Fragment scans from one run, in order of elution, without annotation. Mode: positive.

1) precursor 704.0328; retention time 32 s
80.9473; 11
83.0202; 11
149.0196; 9
164.9312; 11
280.8335; 13
315.0798; 15
337.0606; 7
359.0422; 9
465.9225; 7
470.8288; 8
513.0236; 10
531.1755; 11
606.9084; 5
614.8820; 7
617.0352; 7
622.0398; 9
628.9194; 8
633.5239; 5
644.0101; 100
644.8043; 8
646.0096; 12
664.0871; 5
668.9398; 8
689.0783; 6

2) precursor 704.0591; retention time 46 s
316.0804; 5
368.8163; 4
502.7498; 5
529.8450; 6
543.2791; 3
598.8696; 10
601.9490; 5
602.0215; 8
612.9019; 4
643.8260; 4
643.9316; 3
644.0127; 100
644.0852; 4
645.0159; 30
649.6473; 3
652.2207; 4
661.8124; 5

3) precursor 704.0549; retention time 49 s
83.0216; 9
135.0057; 5
203.0606; 4
366.8567; 4
435.1277; 2
436.8436; 4
538.7721; 4
539.0629; 3
561.7764; 16
569.7694; 4
598.9412; 4
600.2303; 5
605.7775; 5
608.7430; 4
610.7558; 2
643.9272; 2
644.0144; 100
645.0175; 11
645.9926; 6
683.9719; 4

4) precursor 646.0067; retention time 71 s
400.8759; 2
458.7799; 3
498.8691; 4
515.2849; 5
565.8217; 4
602.7799; 3
643.9378; 5
644.0109; 100
646.0120; 11

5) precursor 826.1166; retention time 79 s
159.0944; 11
170.0587; 11
203.0560; 20
205.0682; 11
205.0980; 29
207.0701; 11
216.9250; 8
249.0688; 21
412.9256; 7
414.9771; 6
455.9894; 7
481.7369; 9
485.9521; 11
502.8131; 8
540.0208; 7
542.8752; 7
566.7846; 10
622.0258; 100
624.0212; 8
625.0287; 9
629.9250; 9
644.0208; 23
706.4742; 7
712.3541; 14
723.9353; 12
739.9155; 11
761.4753; 6
772.7696; 7

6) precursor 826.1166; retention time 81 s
170.0604; 6
188.0696; 35
189.0768; 10
203.0530; 18
205.0988; 18
216.9217; 6
270.9720; 7
289.9332; 10
422.9804; 7
464.9853; 8
539.9994; 10
611.3346; 10
621.9679; 15
622.0319; 100
622.1309; 10
625.9952; 16
638.8096; 6
644.0328; 7
661.0582; 9
693.3514; 7
710.8499; 8
716.6252; 7
719.7756; 6
727.8557; 8
732.9686; 5
752.9996; 9
755.5144; 8
765.2082; 11

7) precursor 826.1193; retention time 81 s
144.0807; 6
186.9636; 14
188.0554; 6
189.0696; 7
203.0516; 14
205.0919; 14
206.1030; 18
249.0608; 6
258.8776; 9
385.0407; 16
453.9913; 8
455.9785; 9
476.9804; 7
477.9855; 7
508.7417; 6
523.0563; 9
622.0303; 100
623.0359; 9
643.9731; 11
644.0121; 32
649.0933; 7
654.0024; 6
679.1413; 8
740.9470; 6
750.8271; 6
753.9375; 7
762.8289; 7
809.9637; 8

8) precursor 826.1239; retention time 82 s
146.0578; 10
188.0680; 13
189.0713; 5
203.0468; 10
205.0968; 21
206.1072; 5
260.9431; 6
267.9429; 5
272.9473; 3
313.9347; 5
410.9334; 6
540.0057; 7
547.9497; 4
608.9556; 5
621.3244; 4
622.0277; 100
622.3525; 3
623.0327; 22
630.6396; 3
640.7139; 4
644.0053; 11
686.9667; 4
708.7839; 7
745.0279; 3
775.3401; 5
812.8577; 4

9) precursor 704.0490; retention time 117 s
84.0782; 12
132.9865; 3
311.0245; 8
348.8146; 5
391.0289; 7
469.9152; 4
508.9012; 5
517.7542; 6
529.8277; 3
539.8665; 7
626.9902; 4
627.9103; 5
641.8057; 5
641.9422; 7
643.7009; 4
644.0099; 100
644.7746; 3
645.0215; 12
664.7557; 4

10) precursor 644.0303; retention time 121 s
82.9390; 93
284.9188; 61
354.0107; 87
394.9484; 59
441.9055; 83
496.7498; 100
507.9125; 54
522.1044; 39
538.6920; 54
568.3396; 39
586.8629; 46
616.9804; 65

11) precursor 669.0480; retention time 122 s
143.0535; 11
320.9198; 8
332.9440; 13
338.9230; 9
356.0045; 9
416.9514; 7
486.7146; 6
498.8379; 6
518.7825; 5
612.2197; 4
612.8110; 5
616.6727; 5
620.7440; 10
622.0281; 100
623.0235; 9

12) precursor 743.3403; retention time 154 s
110.0687; 12
125.0358; 12
166.0580; 12
177.1016; 12
213.0544; 12
232.9865; 19
264.9509; 13
316.1180; 12
337.1476; 24
359.1103; 12
421.0878; 20
432.2575; 20
443.1818; 12
457.1406; 12
473.1765; 19
504.2971; 12
578.8204; 15
579.9906; 12
583.8899; 14
644.0154; 33
651.8427; 12
674.7985; 13
680.3405; 28
680.8636; 13
694.8419; 12
700.1824; 15
737.6736; 33
743.3426; 100

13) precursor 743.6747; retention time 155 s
187.0729; 7
233.0903; 5
240.1406; 10
268.1254; 9
277.1472; 6
306.9546; 7
309.0815; 5
324.8917; 7
328.1132; 5
333.1812; 6
334.1570; 6
337.1572; 8
354.1777; 7
359.0864; 6
382.1758; 9
398.2023; 6
437.1518; 6
505.2761; 6
617.0679; 6
644.0071; 11
680.3530; 12
680.8317; 11
681.3591; 9
723.2482; 9
725.7628; 6
737.6735; 18
738.0087; 15
743.6764; 100

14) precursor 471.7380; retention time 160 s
86.0963; 100
87.1000; 15
110.0683; 18
132.1017; 55
156.0738; 7
160.9027; 7
165.0781; 11
211.9978; 12
245.1831; 10
251.1391; 7
281.0449; 7
296.1505; 29
307.1233; 14
309.2162; 9
320.1572; 8
324.1448; 30
325.1451; 9
332.2196; 10
341.1427; 7
341.6542; 7
369.0196; 6
397.1895; 7
406.1984; 7
406.6974; 7
422.0562; 8
424.9396; 8
435.1254; 8
453.1806; 8

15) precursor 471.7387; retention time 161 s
80.9459; 6
86.0732; 8
86.0965; 100
87.0969; 13
130.0632; 7
132.0994; 32
133.1033; 6
141.8658; 7
170.0572; 7
178.1343; 5
195.0873; 6
216.1048; 10
245.1817; 13
261.0473; 6
271.9108; 7
280.0211; 6
287.7860; 6
288.1377; 5
306.1155; 7
324.1351; 10
332.2190; 5
392.9374; 6
397.1823; 20
397.6853; 10
406.1894; 9
425.0007; 6
435.1982; 7
464.0082; 6

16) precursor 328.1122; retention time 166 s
81.0671; 4
162.9105; 3
180.0467; 2
182.0839; 4
204.8889; 3
212.0953; 2
226.9038; 3
249.0855; 3
254.1003; 3
269.1232; 6
270.1328; 2
280.1126; 5
282.0391; 2
284.1396; 3
295.1375; 12
306.9602; 3
328.1124; 100

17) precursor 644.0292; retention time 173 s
216.0990; 92
269.8622; 62
296.1589; 65
344.9786; 42
410.6832; 50
412.2745; 62
430.2610; 52
430.3091; 100
433.0379; 65
448.3047; 90
455.8731; 55
464.1836; 70
465.1098; 72
466.3249; 72
481.8926; 50
488.9867; 65
520.9084; 70
528.3965; 65
542.8070; 42
553.8982; 87
564.8951; 87
568.8593; 42
588.3120; 42
595.1287; 62
603.2908; 85
622.0290; 90
627.9436; 70
642.3766; 52

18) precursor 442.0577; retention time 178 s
104.1059; 8
140.0659; 6
147.0559; 6
149.0696; 7
151.0971; 17
162.0809; 6
181.0457; 8
182.0650; 100
183.0634; 7
184.0658; 17
184.1758; 6
216.1233; 7
270.9034; 6
279.1386; 5
296.0696; 7
297.1470; 7
324.2100; 5
328.1019; 7
329.0571; 5
362.0956; 14
363.1109; 14
364.0999; 9
372.9503; 11
396.9967; 4
398.8847; 5
399.2084; 8
400.0509; 7
420.0099; 5

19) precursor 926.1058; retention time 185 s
201.1064; 13
265.1388; 10
267.1008; 11
380.9823; 10
381.1037; 12
454.2756; 9
489.2446; 10
561.2725; 13
592.0052; 10
673.0470; 11
680.0090; 10
708.3011; 11
713.1584; 11
793.4786; 15
819.8556; 14
820.4744; 13
820.7871; 15
821.4402; 10
882.3113; 15
885.8186; 14
889.0347; 11
896.9387; 11
908.4833; 14
911.8898; 15
918.8590; 13
923.8732; 12
924.4496; 10
926.1016; 100

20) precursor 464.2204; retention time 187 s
134.0994; 2
165.0706; 3
172.1089; 3
173.1161; 2
178.0842; 5
180.1035; 5
212.0883; 2
224.8898; 3
234.1053; 2
237.1040; 2
239.1192; 3
273.1208; 2
288.1646; 8
289.1785; 3
290.8934; 3
297.1235; 29
331.9687; 3
332.1771; 3
356.8943; 3
400.0125; 2
404.2119; 3
406.1944; 3
422.0160; 3
428.3041; 2
442.4705; 2
446.2148; 4
447.2308; 3
464.2184; 100

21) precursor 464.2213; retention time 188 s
106.0493; 8
122.0252; 8
180.1047; 10
203.0818; 9
209.1095; 12
211.9693; 8
234.0888; 6
252.1248; 8
276.1175; 5
281.0748; 4
282.0770; 5
288.1626; 6
292.9685; 5
297.1004; 13
299.1374; 5
317.1428; 7
318.1696; 5
344.1838; 5
390.1877; 10
390.9705; 7
403.0334; 9
404.1878; 7
404.9182; 8
412.2839; 12
426.9981; 6
440.0208; 5
444.3086; 7
464.2193; 100

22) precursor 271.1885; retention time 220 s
82.0255; 3
155.0305; 4
173.1275; 3
174.0828; 4
201.0619; 4
215.1794; 4
229.0023; 2
247.0128; 3
255.1667; 4
271.1886; 100

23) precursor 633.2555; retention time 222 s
86.0964; 8
187.0651; 5
189.1572; 6
205.1024; 8
240.1337; 6
248.1696; 5
255.1110; 6
271.1112; 5
272.1500; 5
282.1366; 6
286.1376; 5
296.9843; 9
299.1391; 76
300.1278; 8
300.1445; 7
301.2561; 5
309.1158; 6
315.1316; 7
333.1436; 9
427.1443; 10
429.1716; 12
430.1734; 7
455.2025; 8
527.4070; 6
607.0842; 5
615.2557; 9
630.3979; 5
633.2560; 100

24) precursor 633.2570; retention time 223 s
118.0825; 8
182.0928; 7
205.0962; 10
207.1218; 9
221.2395; 8
235.1687; 7
238.1118; 9
255.1103; 7
299.1375; 28
301.1292; 7
302.1089; 7
327.1041; 8
327.1364; 7
335.1335; 9
340.2121; 7
347.1561; 10
400.8417; 7
428.1525; 9
429.1747; 10
433.2567; 7
499.2126; 7
515.2263; 8
521.8793; 8
573.7123; 7
591.3085; 9
598.2316; 11
631.1829; 7
633.2530; 100

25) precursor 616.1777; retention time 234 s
211.0220; 6
232.1307; 5
265.9418; 5
274.9292; 7
287.9504; 5
289.9383; 6
340.8286; 5
393.9735; 8
428.0484; 5
440.1695; 5
486.9968; 6
493.5405; 6
498.1500; 7
499.1530; 5
505.2001; 6
526.6644; 5
533.7744; 5
553.9171; 5
557.1645; 21
558.0125; 15
563.5101; 7
574.0981; 6
574.2106; 9
581.2361; 5
594.1899; 5
594.6492; 5
614.1674; 5
616.1739; 100

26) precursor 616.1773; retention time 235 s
207.9600; 2
250.9351; 2
287.9476; 2
299.2403; 2
304.9191; 2
329.1766; 2
336.9532; 3
353.2140; 2
356.9767; 2
371.1954; 3
387.2495; 2
485.1358; 2
497.1514; 5
498.1532; 7
499.1565; 4
518.8781; 2
536.9838; 3
543.1592; 2
546.2983; 2
557.1681; 15
558.1717; 8
572.2654; 2
575.2834; 2
581.9318; 2
582.2512; 3
614.1440; 3
614.1894; 10
616.1782; 100

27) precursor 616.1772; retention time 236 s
267.9555; 1
383.0155; 2
393.9646; 1
439.2085; 1
494.3223; 1
497.1366; 1
498.1523; 6
499.1464; 2
502.1825; 1
522.1167; 1
540.0007; 2
555.1685; 1
556.1827; 2
556.7074; 1
557.0647; 1
557.1630; 22
557.2648; 1
558.0275; 1
558.1666; 4
559.1680; 2
560.1260; 1
568.7245; 1
584.7263; 1
588.8486; 1
598.1631; 1
614.1781; 8
614.4589; 1
616.1769; 100

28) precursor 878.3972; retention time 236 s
159.0894; 4
186.0699; 3
189.0897; 3
204.0877; 5
225.1254; 2
249.1072; 4
302.1155; 3
308.0736; 4
308.1267; 100
309.1302; 17
310.1413; 6
326.1398; 5
327.1425; 3
390.7176; 2
569.2972; 3
593.2593; 22
594.2676; 10
675.3510; 3
732.8806; 3
767.5540; 4
780.0973; 3
797.3705; 4
831.1166; 3
845.4122; 3
860.7010; 4
871.7762; 4

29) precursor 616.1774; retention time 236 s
115.9631; 1
165.0544; 1
168.9391; 1
194.9335; 1
227.0743; 1
248.9142; 1
254.9299; 1
280.1526; 1
287.1295; 1
289.9396; 1
413.9819; 1
455.0198; 1
475.9886; 1
482.1164; 1
497.1477; 1
498.1603; 3
499.1566; 3
500.2051; 1
539.9927; 1
555.1733; 1
557.1653; 12
558.1674; 9
558.4706; 1
559.6789; 1
614.1038; 1
614.1853; 7
614.4437; 1
616.1753; 100

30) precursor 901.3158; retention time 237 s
127.0556; 4
157.1388; 4
159.0963; 3
173.0970; 3
181.0628; 6
199.0734; 4
230.1168; 3
392.7118; 3
557.1636; 4
581.1388; 3
614.1798; 5
616.1763; 100
617.1805; 30
618.2014; 3
642.7285; 3
706.3652; 3
740.6536; 4
766.1808; 4
816.8359; 4
826.9902; 4
841.4860; 3
842.1501; 4
851.4059; 3
879.2970; 7
885.4283; 7
891.1103; 4
897.1047; 13
898.3398; 7

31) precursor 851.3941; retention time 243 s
86.0953; 16
173.1286; 10
183.1110; 11
195.1787; 10
199.9261; 13
209.1647; 9
213.0900; 10
245.0798; 12
258.1568; 10
348.1582; 9
408.2340; 9
437.1946; 100
438.1935; 47
439.1993; 8
451.2015; 10
451.6573; 12
459.1622; 14
471.2411; 9
577.2918; 11
586.7817; 10
619.0706; 10
761.9877; 11
803.9956; 16
808.3726; 19
808.5567; 9
835.1931; 16
843.5889; 19
846.4673; 9

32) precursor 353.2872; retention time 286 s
111.0609; 7
131.0841; 10
145.1066; 6
165.1664; 9
193.1201; 10
205.8629; 7
251.2725; 7
268.1872; 10
296.2842; 6
296.9940; 6
302.2668; 9
307.2819; 22
313.2839; 8
314.8139; 11
331.2167; 5
331.3048; 100
331.8294; 10
332.2770; 8
333.2392; 9
335.2263; 10
351.2587; 13
351.3163; 7

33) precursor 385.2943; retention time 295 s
83.0104; 7
128.0336; 5
129.0092; 7
251.9135; 11
267.0341; 8
281.1902; 7
313.7865; 6
324.3207; 7
343.9877; 4
347.7942; 6
370.3157; 4
383.2757; 5
383.3293; 7
385.2963; 100

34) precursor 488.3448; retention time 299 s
123.1148; 26
133.1015; 48
151.1093; 31
161.1357; 34
184.8932; 37
213.1572; 31
231.1282; 33
235.2435; 27
244.8479; 26
245.2290; 33
292.1978; 38
300.2617; 51
301.2471; 26
307.3435; 29
322.9329; 40
346.7206; 29
403.9838; 37
405.2311; 62
408.3636; 37
413.3329; 38
421.3720; 58
432.3679; 30
446.1912; 31
449.3537; 46
467.3648; 27
471.3519; 38
485.3294; 100
486.3350; 47

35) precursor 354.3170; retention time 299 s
77.0043; 10
78.0035; 11
89.0416; 9
99.0405; 10
100.1295; 8
107.0826; 11
129.0665; 8
131.0881; 10
165.1307; 14
172.9354; 9
173.0073; 9
178.9561; 7
179.1830; 14
181.0495; 7
227.0413; 8
244.0404; 12
245.0852; 6
290.0675; 8
311.2413; 7
313.2928; 43
314.2927; 14
315.3015; 11
325.1329; 9
331.3032; 100
332.3007; 15
334.1631; 5
352.2630; 7
354.3185; 57

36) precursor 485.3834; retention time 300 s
83.0861; 40
97.1065; 42
109.1010; 44
123.1137; 46
229.1573; 51
260.1164; 48
277.2124; 38
279.2304; 64
299.2602; 61
319.2629; 85
320.2681; 46
321.1867; 41
321.2834; 56
355.3385; 51
387.2277; 49
387.3303; 70
403.3537; 52
419.3752; 51
431.3450; 89
442.3389; 37
446.3331; 46
447.3409; 53
460.2323; 40
465.3618; 100
467.3660; 54
468.3384; 63
471.3506; 40
482.3558; 44

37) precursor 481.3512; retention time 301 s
131.0885; 8
147.8740; 5
175.1494; 6
183.0956; 6
207.2086; 5
255.1514; 6
281.2520; 8
299.2645; 6
301.2397; 6
307.2750; 18
315.2243; 7
317.2727; 6
339.1528; 7
339.2602; 10
340.2484; 7
341.2595; 10
347.2593; 11
365.0280; 6
399.3129; 6
417.3407; 6
422.3538; 7
423.3490; 12
463.3365; 11
465.3637; 7
467.3894; 5
479.3171; 11
479.3680; 6
481.3539; 100

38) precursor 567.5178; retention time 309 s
243.0875; 9
251.0933; 8
255.0726; 9
263.2306; 8
271.8399; 10
286.9437; 8
287.0730; 9
289.2124; 11
305.2603; 8
309.3188; 11
309.9852; 9
310.3103; 9
325.0970; 10
329.1565; 8
350.7167; 10
357.8435; 8
368.3510; 13
407.1578; 9
483.4204; 11
501.1641; 9
509.2852; 9
524.2924; 10
527.2901; 9
545.2984; 12
547.3998; 8
551.5044; 10
565.5580; 10
567.5190; 100

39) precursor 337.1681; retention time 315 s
157.0150; 6
162.9986; 5
165.0205; 7
167.0391; 6
174.9900; 6
182.9930; 10
185.0087; 16
185.0518; 5
189.0073; 13
193.0499; 8
199.0258; 5
201.0174; 5
203.0224; 10
211.0286; 12
213.0179; 10
217.0397; 7
219.0697; 6
222.0902; 6
225.0412; 15
226.0463; 7
237.0413; 6
239.0610; 19
253.0746; 5
257.0722; 5
293.0902; 6
319.2143; 5
335.1504; 26
337.1687; 100

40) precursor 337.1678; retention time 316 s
139.0071; 6
152.9960; 5
169.0135; 7
170.9945; 12
172.9908; 5
185.0116; 14
189.0045; 23
197.0137; 10
199.0025; 12
199.0316; 13
201.0225; 7
203.0264; 7
209.0136; 12
209.0845; 7
213.0214; 6
213.0432; 8
217.0361; 6
225.0424; 11
226.0543; 6
235.0988; 7
239.0551; 10
251.0597; 6
253.0703; 7
267.0947; 9
333.1313; 7
334.1443; 6
335.1514; 8
337.1692; 100

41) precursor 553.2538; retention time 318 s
90.9793; 8
133.0884; 8
141.1277; 11
163.0023; 8
184.0459; 8
213.9955; 8
239.1738; 11
270.8276; 12
295.2520; 9
319.1960; 8
365.2823; 9
380.2118; 8
407.3194; 11
411.1959; 11
430.3728; 11
497.0789; 10
505.2531; 8
513.2828; 20
516.3761; 8
521.2809; 8
521.4033; 8
522.2875; 10
534.4368; 9
550.3191; 8
550.6294; 33
551.3502; 8
551.6254; 44
553.2590; 100

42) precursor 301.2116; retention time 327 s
98.1034; 3
110.1037; 5
113.1318; 4
113.9653; 4
153.1418; 3
154.1293; 3
182.8960; 2
197.0677; 5
225.2303; 5
245.2293; 3
258.2495; 11
259.2516; 3
275.2588; 3
276.2620; 6
283.2187; 4
299.1794; 4
301.2110; 100

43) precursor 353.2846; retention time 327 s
75.0271; 11
97.0455; 16
113.0835; 12
127.0926; 9
131.0926; 15
143.0010; 9
145.0155; 11
147.0901; 19
148.0912; 16
184.9859; 16
189.0064; 10
205.0276; 10
206.1200; 11
237.1144; 12
239.0594; 12
271.1206; 10
283.1039; 11
295.2771; 19
296.2773; 15
313.1673; 17
313.2947; 80
314.1734; 12
321.2081; 20
331.1761; 19
331.3050; 100
332.3120; 12
335.2061; 12
349.1849; 21

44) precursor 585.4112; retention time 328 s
269.1532; 2
278.0620; 3
299.1335; 2
327.2305; 4
328.2383; 3
361.1760; 2
361.2343; 100
362.2359; 22
363.2393; 4
565.3781; 3
583.2520; 7
583.3328; 2
583.4006; 5
585.4111; 64

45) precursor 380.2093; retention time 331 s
97.0965; 6
170.9989; 10
184.9859; 9
189.0059; 26
195.0675; 18
198.9993; 17
199.0291; 15
203.0215; 13
205.0221; 7
213.0286; 7
217.0365; 11
223.0985; 10
225.0490; 6
227.0553; 9
255.0913; 20
267.0932; 9
271.1009; 9
335.1520; 9
337.1659; 32
339.1832; 53
340.1706; 12
341.1749; 13
342.1953; 9
357.1957; 100
358.1984; 53
359.1920; 30
378.1005; 9
378.3443; 12

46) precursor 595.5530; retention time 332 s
124.0879; 5
127.0946; 6
131.0812; 6
132.0056; 5
189.1314; 5
197.0080; 5
326.2683; 5
337.9661; 5
373.1925; 14
374.1902; 7
381.2952; 5
391.1994; 25
393.1946; 11
394.0358; 5
417.3578; 5
440.1190; 5
480.3044; 5
532.4488; 5
559.4566; 6
575.4659; 7
575.5104; 7
577.5395; 28
578.5046; 5
578.5463; 12
592.4426; 7
592.4767; 7
593.4718; 5
595.5443; 100

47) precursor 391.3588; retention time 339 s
85.0652; 7
93.0676; 9
97.1004; 8
123.0434; 6
123.1176; 7
146.8186; 7
151.1491; 7
158.9869; 7
161.1369; 8
181.1179; 7
181.1568; 7
191.0187; 7
247.1675; 9
261.2163; 6
265.2270; 9
273.0987; 7
302.3015; 8
350.2889; 7
350.7414; 7
351.2847; 7
359.3862; 7
368.2790; 9
369.6926; 8
371.2828; 8
389.2386; 6
389.3007; 10
389.3637; 7
391.3584; 100

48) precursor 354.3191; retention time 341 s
75.0294; 17
77.0028; 11
79.0204; 11
95.0136; 19
104.0786; 9
117.0732; 16
127.1288; 10
131.0957; 12
132.0882; 9
139.0768; 11
147.0803; 9
149.1024; 9
179.1395; 8
189.0642; 17
189.1629; 10
214.9267; 12
225.2587; 9
227.2566; 12
239.1877; 9
308.9047; 8
313.2888; 19
324.1929; 11
331.3026; 100
331.9921; 10
332.3088; 19
350.3148; 8
352.3463; 9
354.3236; 35

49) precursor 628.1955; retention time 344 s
181.8644; 9
205.0263; 9
207.0316; 22
223.0661; 32
225.0627; 15
265.0182; 14
281.0504; 30
285.0159; 15
297.0869; 27
298.0882; 17
339.1791; 11
341.0199; 20
343.0174; 12
355.0719; 95
356.0710; 38
357.0695; 30
359.0284; 13
371.1005; 100
372.1043; 36
373.1096; 12
391.1847; 22
393.1804; 10
445.1255; 31
447.1206; 13
507.3017; 9
509.3488; 16
516.2005; 9
544.6319; 10

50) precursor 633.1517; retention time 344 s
191.0003; 3
203.0214; 3
223.0632; 5
224.0730; 4
226.0398; 3
235.1366; 4
250.9732; 3
301.0549; 4
331.0984; 3
332.1104; 5
353.1829; 3
355.0806; 7
356.0709; 4
357.0580; 6
371.0927; 4
372.0918; 5
373.1095; 10
374.0990; 6
429.3831; 3
447.1252; 4
529.9578; 4
563.3243; 4
597.5353; 3
600.2335; 3
630.4165; 3
631.4137; 3
631.4523; 5
633.1523; 100

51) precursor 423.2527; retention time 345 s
80.0225; 11
156.9844; 11
168.0055; 11
170.9967; 12
181.0287; 11
181.0516; 14
195.0654; 18
195.1003; 11
198.9902; 13
200.0573; 15
205.0145; 11
215.0344; 12
235.2058; 12
250.8449; 11
284.8159; 24
315.1684; 11
341.2017; 53
342.2028; 17
343.1977; 18
359.2133; 51
360.2141; 18
361.2103; 25
377.2194; 88
379.2131; 40
395.2337; 100
397.2263; 24
400.2415; 27
421.2337; 25

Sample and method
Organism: Homo sapiens
Mass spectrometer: maXis
Preparation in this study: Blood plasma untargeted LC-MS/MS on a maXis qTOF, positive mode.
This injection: material: blood plasma; method: LC-MS/MS positive mode maXis; time: 120 min after dosing; clinical group: before antibiotics; treatment: probe drugs (omeprazole, dextromethorphan, caffeine, midazolam)
Data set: INN - Drug Metabolism Blood
Keywords: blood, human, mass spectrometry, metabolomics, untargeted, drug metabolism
